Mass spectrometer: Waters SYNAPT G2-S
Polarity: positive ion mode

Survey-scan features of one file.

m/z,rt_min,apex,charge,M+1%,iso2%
203.110,3.85,1.0e4,1,13,-
397.183,4.07,2.8e4,1,20,3
195.138,4.07,1.8e4,1,12,-
299.055,4.44,1.4e4,1,16,-
255.065,4.51,4.7e4,1,13,-
445.112,4.71,1.6e4,1,21,4
251.162,5.35,8.6e4,1,12,-
259.096,5.44,5.5e4,1,15,-
489.102,5.44,2.5e4,-,-,-
435.128,5.44,1.3e4,-,-,-
149.060,5.44,1.1e4,-,-,-
271.060,5.48,1.1e4,1,17,-
298.201,5.50,2.9e4,-,-,-
705.380,5.51,5.1e4,1,27,7
374.253,5.53,3.1e4,1,19,-
344.153,5.68,1.5e4,-,-,-
244.154,5.73,1.0e4,-,-,-
398.253,5.78,1.7e4,-,-,-
1046.400,5.80,1.2e4,-,-,-
410.180,5.83,1.0e5,-,-,-
1097.781,5.85,1.1e5,-,-,-
1097.664,5.85,1.1e5,-,-,-
1097.723,5.85,9.7e4,-,-,-
1097.604,5.85,9.5e4,-,-,-
1166.205,5.85,9.5e4,-,-,-
1036.738,5.85,9.3e4,-,-,-
1097.840,5.85,9.1e4,-,-,-
1166.330,5.85,8.6e4,-,-,-
1166.141,5.85,8.5e4,-,-,-
1036.682,5.85,8.4e4,-,-,-
1036.905,5.85,8.2e4,-,-,-
1097.900,5.85,8.0e4,-,-,-
1166.393,5.85,7.6e4,-,-,-
1036.627,5.85,6.9e4,3,106,-
1166.455,5.85,6.6e4,-,-,-
982.278,5.85,6.0e4,-,-,-
982.383,5.85,5.7e4,-,-,-
982.173,5.85,5.5e4,-,-,-
1166.017,5.85,5.4e4,2,98,-
982.331,5.85,5.2e4,-,-,-
1037.072,5.85,4.2e4,1,13,42
1097.428,5.85,4.1e4,-,-,-
1098.076,5.85,3.4e4,-,-,-
1036.515,5.85,3.1e4,3,267,-
982.489,5.85,3.0e4,-,-,-
933.165,5.85,3.0e4,-,-,-
933.115,5.85,3.0e4,-,-,-
933.214,5.85,2.8e4,-,-,-
1097.367,5.85,2.6e4,-,-,-
982.016,5.85,2.3e4,-,-,-
1036.459,5.85,2.3e4,-,-,-
982.542,5.85,2.2e4,-,-,-
933.365,5.85,2.2e4,-,-,-
1166.705,5.85,2.1e4,-,-,-
982.594,5.85,2.1e4,-,-,-
933.064,5.85,2.0e4,-,-,-
1099.841,5.85,1.8e4,-,-,-
933.415,5.85,1.8e4,-,-,-
933.015,5.85,1.8e4,-,-,-
1099.954,5.85,1.6e4,-,-,-
1037.241,5.85,1.6e4,-,-,-
1168.576,5.85,1.3e4,-,-,-
932.964,5.85,1.3e4,-,-,-
1038.737,5.85,1.2e4,3,144,-
888.682,5.85,9.7e3,-,-,-
1100.192,5.87,2.1e4,-,-,-
1168.888,5.87,1.8e4,-,-,-
1038.847,5.87,1.6e4,-,-,-
1168.699,5.87,1.5e4,-,-,-
1168.639,5.87,1.5e4,-,-,-
984.332,5.87,1.2e4,-,-,-
1098.253,5.87,1.1e4,-,-,-
1107.370,5.87,1.0e4,1,68,-
984.224,5.87,9.2e3,-,-,-
1101.369,5.88,1.2e5,-,-,-
1101.311,5.88,1.1e5,-,-,-
1040.238,5.88,1.1e5,-,-,-
1040.182,5.88,1.0e5,-,-,-
1170.079,5.88,9.7e4,1,7,-
1040.128,5.88,9.0e4,-,-,-
985.647,5.88,8.3e4,-,-,-
985.488,5.88,7.9e4,-,-,-
985.700,5.88,7.6e4,-,-,-
985.437,5.88,6.8e4,-,-,-
1169.954,5.88,6.3e4,-,-,-
936.363,5.88,5.8e4,-,-,-
1101.134,5.88,5.1e4,-,-,-
936.264,5.88,4.2e4,-,-,-
936.414,5.88,4.1e4,-,-,-
1039.237,5.88,4.0e4,3,163,-
936.214,5.88,3.7e4,-,-,-
985.330,5.88,3.4e4,-,-,-
935.564,5.88,2.5e4,2,58,-
985.277,5.88,2.2e4,-,-,-
936.114,5.88,2.0e4,2,138,-
1100.132,5.88,2.0e4,-,-,-
891.871,5.88,1.9e4,-,-,-
891.919,5.88,1.8e4,-,-,-
891.824,5.88,1.7e4,-,-,-
891.634,5.88,1.3e4,3,116,-
892.014,5.88,1.2e4,-,-,-
1038.786,5.88,1.1e4,-,-,-
1038.625,5.88,1.1e4,-,-,-
1099.432,5.88,9.9e3,-,-,-
1099.662,5.88,9.2e3,-,-,-
1039.515,5.90,6.3e4,2,78,-
984.749,5.90,4.6e4,-,-,-
985.910,5.90,4.0e4,-,-,-
1101.074,5.90,3.9e4,-,-,-
1101.899,5.90,3.9e4,-,-,-
985.013,5.90,3.1e4,-,-,-
1169.639,5.90,3.0e4,-,-,-
1040.795,5.90,2.8e4,-,-,-
936.564,5.90,2.8e4,-,-,-
1039.849,5.90,2.7e4,1,85,-
935.662,5.90,2.3e4,2,118,-
985.223,5.90,2.0e4,-,-,-
935.712,5.90,1.9e4,1,79,-
935.763,5.90,1.9e4,-,-,-
935.414,5.90,1.6e4,-,-,-
891.729,5.90,1.6e4,-,-,-
891.107,5.90,1.2e4,-,-,-
935.864,5.90,1.2e4,1,52,-
891.013,5.90,9.0e3,-,-,-
985.751,5.92,8.6e4,-,-,-
1039.735,5.92,5.5e4,3,165,-
1170.641,5.92,4.7e4,1,41,42
985.116,5.92,3.3e4,1,87,-
1038.567,5.92,1.1e4,3,173,-
1101.539,5.95,3.7e5,-,-,-
1101.603,5.95,2.9e5,-,-,-
1170.389,5.95,2.7e5,-,-,-
1170.015,5.95,2.5e5,1,15,-
1170.328,5.95,2.4e5,1,8,-
1170.202,5.95,2.3e5,-,-,-
1170.265,5.95,2.3e5,-,-,-
1100.541,5.95,2.1e5,-,-,-
1100.779,5.95,2.0e5,1,70,-
1100.601,5.95,2.0e5,-,-,-
1170.452,5.95,1.9e5,-,-,-
1040.402,5.95,1.9e5,-,-,-
1040.348,5.95,1.8e5,-,-,-
1101.662,5.95,1.8e5,-,-,-
985.539,5.95,1.8e5,-,-,-
1169.137,5.95,1.8e5,3,118,-
1169.387,5.95,1.8e5,-,-,-
1100.484,5.95,1.8e5,-,-,-
985.803,5.95,1.7e5,-,-,-
1040.568,5.95,1.7e5,-,-,-
1101.720,5.95,1.6e5,-,-,-
1040.517,5.95,1.6e5,-,-,-
1101.252,5.95,1.6e5,-,-,-
1100.426,5.95,1.5e5,-,-,-
985.861,5.95,1.5e5,-,-,-
1100.716,5.95,1.5e5,-,-,-
1101.190,5.95,1.4e5,1,38,-
1100.661,5.95,1.4e5,-,-,-
985.595,5.95,1.3e5,-,-,-
1169.198,5.95,1.3e5,-,-,-
1101.956,5.95,1.3e5,-,-,-
1101.016,5.95,1.3e5,1,54,-
1169.582,5.95,1.2e5,1,44,-
985.381,5.95,1.1e5,-,-,-
1168.942,5.95,1.1e5,3,138,-
986.023,5.95,1.1e5,-,-,-
984.691,5.95,1.0e5,-,-,-
1100.959,5.95,1.0e5,-,-,-
936.517,5.95,9.7e4,-,-,-
1100.368,5.95,9.1e4,-,-,-
984.643,5.95,8.7e4,3,108,-
936.313,5.95,8.5e4,-,-,-
935.609,5.95,8.4e4,1,33,-
1170.767,5.95,8.2e4,-,-,-
1039.182,5.95,7.6e4,2,144,-
936.671,5.95,7.4e4,-,-,-
1169.515,5.95,7.2e4,-,-,-
1170.958,5.95,7.2e4,-,-,-
1099.309,5.95,6.9e4,-,-,-
1169.828,5.95,6.7e4,1,102,-
1036.986,5.95,6.5e4,-,-,-
936.761,5.95,6.5e4,-,-,-
984.592,5.95,6.0e4,-,-,-
1102.074,5.95,5.5e4,-,-,-
984.537,5.95,5.4e4,-,-,-
935.519,5.95,5.2e4,-,-,-
1168.020,5.95,5.0e4,2,116,-
1098.360,5.95,4.9e4,-,-,-
1168.758,5.95,4.6e4,1,77,-
1166.898,5.95,4.6e4,-,-,-
935.459,5.95,4.5e4,1,91,-
1099.088,5.95,4.4e4,-,-,-
1180.070,5.95,4.3e4,-,-,-
1180.147,5.95,4.3e4,-,-,-
1168.087,5.95,3.9e4,1,102,-
984.486,5.95,3.9e4,-,-,-
1041.022,5.95,3.8e4,-,-,-
1109.435,5.95,3.8e4,-,-,-
1103.659,5.95,3.6e4,-,-,-
1111.026,5.95,3.6e4,-,-,-
1047.457,5.95,3.4e4,-,-,-
1099.903,5.95,3.2e4,3,285,-
935.818,5.95,3.2e4,1,33,-
1037.294,5.95,3.2e4,-,-,-
1176.396,5.95,3.2e4,1,87,-
1180.395,5.95,3.1e4,-,-,-
1098.430,5.95,2.9e4,-,-,-
1046.681,5.95,2.7e4,-,-,-
1167.457,5.95,2.5e4,2,136,-
1098.194,5.95,2.5e4,-,-,-
1177.010,5.95,2.4e4,-,-,-
1111.076,5.95,2.4e4,-,-,-
1049.521,5.95,2.3e4,-,-,-
1172.569,5.95,2.2e4,-,-,-
1046.127,5.95,2.2e4,2,78,-
1178.572,5.95,2.1e4,-,-,-
1107.312,5.95,2.1e4,-,-,-
1181.272,5.95,2.1e4,-,-,-
1181.330,5.95,2.0e4,-,-,-
1048.518,5.95,2.0e4,-,-,-
1110.950,5.95,2.0e4,-,-,-
1040.463,5.96,3.1e5,-,-,-
1039.462,5.96,2.2e5,-,-,-
1101.485,5.96,2.0e5,-,-,-
1101.426,5.96,1.8e5,-,-,-
1101.844,5.96,1.8e5,-,-,-
1170.142,5.96,1.7e5,-,-,-
1170.516,5.96,1.6e5,-,-,-
984.905,5.96,1.4e5,-,-,-
1169.328,5.96,1.3e5,-,-,-
1039.402,5.96,1.2e5,2,79,-
1100.838,5.96,1.1e5,-,-,-
985.961,5.96,1.0e5,-,-,-
1040.681,5.96,9.3e4,-,-,-
1100.306,5.96,8.2e4,-,-,-
985.063,5.96,8.1e4,1,65,-
984.802,5.96,7.9e4,-,-,-
1039.797,5.96,7.9e4,-,-,-
984.854,5.96,7.8e4,-,-,-
1040.740,5.96,7.6e4,-,-,-
1169.894,5.96,7.6e4,1,56,-
1039.292,5.96,7.4e4,3,140,-
1100.895,5.96,7.0e4,-,-,-
1169.697,5.96,6.8e4,1,59,-
1100.074,5.96,6.2e4,-,-,-
982.074,5.96,5.7e4,-,-,-
1099.481,5.96,4.9e4,-,-,-
1040.904,5.96,4.6e4,-,-,-
1039.122,5.96,4.4e4,-,-,-
984.437,5.96,4.1e4,-,-,-
985.172,5.96,3.8e4,1,84,-
1099.719,5.96,3.8e4,-,-,-
1037.358,5.96,3.7e4,-,-,-
1109.262,5.96,3.7e4,-,-,-
1107.605,5.96,3.7e4,-,-,-
1111.599,5.96,3.6e4,-,-,-
1100.011,5.96,3.4e4,-,-,-
1108.086,5.96,3.3e4,-,-,-
1039.014,5.96,3.1e4,3,244,-
1109.369,5.96,3.1e4,-,-,-
1049.356,5.96,2.9e4,-,-,-
1168.393,5.96,2.9e4,-,-,-
1046.801,5.96,2.7e4,-,-,-
1046.741,5.96,2.4e4,-,-,-
1168.828,5.96,2.3e4,-,-,-
981.962,5.96,2.3e4,-,-,-
984.278,5.96,2.3e4,-,-,-
1107.964,5.96,1.9e4,-,-,-
1107.429,5.96,1.8e4,-,-,-
1104.608,5.96,1.8e4,-,-,-
1047.846,5.96,1.7e4,-,-,-
1040.179,6.05,1.0e5,2,69,-
1112.559,6.05,6.9e4,-,-,-
1101.957,6.05,6.4e4,-,-,-
1100.356,6.05,4.9e4,-,-,-
1097.898,6.05,4.8e4,-,-,-
1097.779,6.05,4.0e4,-,-,-
1050.417,6.05,3.5e4,-,-,-
1036.789,6.05,3.1e4,-,-,-
1177.510,6.05,1.6e4,-,-,-
1112.309,6.07,8.0e4,-,-,-
1181.704,6.07,7.5e4,-,-,-
1050.807,6.07,4.8e4,-,-,-
1039.524,6.07,4.2e4,-,-,-
1112.492,6.07,3.8e4,-,-,-
1170.954,6.07,3.1e4,-,-,-
1102.140,6.07,2.6e4,-,-,-
1098.186,6.07,2.4e4,-,-,-
1109.131,6.07,1.9e4,-,-,-
1181.842,6.08,5.9e4,-,-,-
1112.375,6.08,5.3e4,-,-,-
1181.766,6.08,5.2e4,-,-,-
1182.216,6.08,3.2e4,-,-,-
1097.485,6.08,1.7e4,3,199,-
1171.219,6.08,1.6e4,-,-,-
1050.738,6.10,8.4e4,-,-,-
1039.455,6.10,5.4e4,-,-,-
1112.141,6.10,4.0e4,-,-,-
1181.896,6.10,4.0e4,-,-,-
1112.731,6.10,3.0e4,-,-,-
1169.601,6.10,2.5e4,-,-,-
1167.080,6.10,2.1e4,-,-,-
984.587,6.10,1.6e4,-,-,-
1177.073,6.10,1.4e4,-,-,-
995.230,6.12,4.1e4,-,-,-
1097.956,6.12,3.4e4,-,-,-
1177.137,6.12,2.0e4,-,-,-
1100.197,6.12,1.7e4,-,-,-
1188.833,6.12,1.1e4,-,-,-
1186.895,6.12,1.0e4,-,-,-
1050.294,6.12,9.4e3,-,-,-
1112.200,6.14,5.4e4,-,-,-
1167.459,6.14,2.6e4,-,-,-
1170.391,6.14,2.6e4,-,-,-
1097.656,6.14,2.4e4,-,-,-
1036.680,6.15,2.8e4,-,-,-
995.382,6.15,1.2e4,-,-,-
1100.654,6.17,3.8e4,-,-,-
1112.605,6.17,3.5e4,-,-,-
995.325,6.17,1.9e4,-,-,-
1168.944,6.17,1.8e4,-,-,-
1100.718,6.23,1.6e4,-,-,-
1102.069,6.23,1.1e4,-,-,-
1170.508,6.25,3.0e4,-,-,-
1169.320,6.25,2.6e4,-,-,-
1169.381,6.25,2.2e4,-,-,-
1101.319,6.25,1.8e4,-,-,-
1170.069,6.25,1.4e4,-,-,-
1097.723,6.25,1.4e4,-,-,-
1181.890,6.25,1.4e4,-,-,-
1166.507,6.25,1.2e4,-,-,-
1170.135,6.27,1.3e4,-,-,-
1166.571,6.27,9.1e3,-,-,-
218.154,6.28,2.9e4,-,-,-
985.596,6.28,2.2e4,-,-,-
985.800,6.28,1.4e4,-,-,-
1101.732,6.30,2.6e4,-,-,-
1101.818,6.30,2.1e4,-,-,-
1097.830,6.30,1.5e4,-,-,-
982.374,6.30,1.1e4,-,-,-
1170.324,6.32,3.7e4,-,-,-
1101.646,6.32,3.5e4,-,-,-
1097.794,6.32,2.7e4,-,-,-
1112.431,6.32,2.7e4,-,-,-
1100.421,6.32,2.4e4,-,-,-
984.751,6.32,1.8e4,-,-,-
995.335,6.32,1.6e4,-,-,-
1170.019,6.32,1.3e4,-,-,-
1170.079,6.32,1.1e4,-,-,-
1170.768,6.32,1.1e4,-,-,-
1181.777,6.34,2.2e4,-,-,-
984.687,6.35,1.4e4,1,61,-
1050.741,6.35,1.2e4,-,-,-
1097.954,6.37,2.2e4,-,-,-
1040.177,6.37,1.6e4,-,-,-
1037.005,6.37,1.5e4,-,-,-
1100.718,6.37,1.4e4,-,-,-
1101.189,6.37,1.3e4,-,-,-
1112.313,6.37,1.3e4,-,-,-
1112.085,6.37,1.1e4,-,-,-
1097.482,6.37,1.0e4,-,-,-
1039.401,6.37,1.0e4,-,-,-
1097.896,6.37,1.0e4,-,-,-
1112.201,6.39,1.8e4,-,-,-
1039.631,6.39,1.7e4,-,-,-
1040.236,6.39,1.7e4,3,102,-
1036.737,6.39,1.5e4,-,-,-
1040.350,6.39,1.0e4,-,-,-
1039.448,6.39,9.0e3,-,-,-
985.588,6.40,1.2e4,-,-,-
985.850,6.40,9.9e3,-,-,-
1181.893,6.46,1.4e4,-,-,-
1112.372,6.50,2.4e4,-,-,-
1112.490,6.50,2.1e4,-,-,-
1036.790,6.50,1.5e4,-,-,-
1101.479,6.50,1.4e4,-,-,-
1169.318,6.50,1.1e4,-,-,-
1040.568,6.50,1.1e4,-,-,-
1100.307,6.50,9.2e3,-,-,-
936.607,6.54,1.4e4,-,-,-
1101.707,6.55,2.5e4,-,-,-
984.894,6.55,1.9e4,1,54,-
1112.191,6.55,1.4e4,-,-,-
1101.249,6.55,1.4e4,-,-,-
1112.260,6.55,1.0e4,-,-,-
985.320,6.55,1.0e4,-,-,-
1040.407,6.57,2.1e4,-,-,-
1101.597,6.57,1.3e4,-,-,-
1037.017,6.57,1.2e4,-,-,-
1039.343,6.59,1.4e4,-,-,-
553.293,6.71,2.0e4,-,-,-
382.258,6.75,2.7e4,-,-,-
555.309,6.92,9.5e3,-,-,-
346.168,6.99,4.7e4,1,16,5
376.259,7.19,9.1e3,-,-,-
230.248,7.29,2.0e4,1,14,-
354.285,7.64,1.7e4,1,21,2
304.300,7.76,2.8e4,1,22,2
258.279,7.78,1.5e4,1,15,-
520.339,7.84,1.1e4,1,31,-
520.339,7.95,1.7e5,1,24,-
